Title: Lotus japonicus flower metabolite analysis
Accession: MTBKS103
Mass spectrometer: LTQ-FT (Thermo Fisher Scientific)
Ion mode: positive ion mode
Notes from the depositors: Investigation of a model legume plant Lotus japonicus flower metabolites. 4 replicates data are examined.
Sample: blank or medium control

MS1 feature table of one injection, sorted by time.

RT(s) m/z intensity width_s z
1434 284.179 4.6e4 3 -
1438 207.160 3.1e4 3 -
1438 240.180 1.6e4 3 -
1438 239.148 1.2e4 3 -
1439 324.206 6.0e3 6 -
1439 253.221 3.6e3 5 -
1441 284.207 4.7e4 36 -
1443 294.259 2.2e3 4 -
1447 392.288 2.9e3 53 -
1448 271.187 1.3e4 3 -
1456 324.207 5.1e3 5 -
1458 306.264 3.3e3 5 -
1460 294.259 2.6e3 8 -
1463 239.149 7.2e3 3 -
1463 253.220 4.8e3 5 -
1469 285.209 6.2e3 3 -
1470 324.208 6.0e3 3 -
1471 252.216 3.1e4 5 -
1472 271.190 1.1e4 3 -
1478 253.220 5.4e3 3 -
1482 271.189 1.0e4 3 -
1489 328.226 5.2e4 3 -
1492 256.177 2.9e4 3 -
1492 271.189 1.2e4 3 -
1493 239.150 8.5e3 2 -
1494 207.159 3.9e4 2 -
1494 305.157 1.8e3 25 -
1495 324.206 5.1e3 3 -
1497 224.185 5.5e4 3 -
1499 240.180 2.2e4 3 -
1499 250.210 1.1e4 3 -
1499 280.248 2.7e3 20 -
1500 271.188 1.2e4 3 -
1500 261.131 6.6e3 3 -
1502 285.211 6.4e3 4 -
1508 240.180 2.2e4 4 -
1513 436.342 4.2e3 107 -
1514 324.207 1.9e3 13 -
1515 322.295 2.7e3 84 -
1520 240.182 2.5e4 3 -
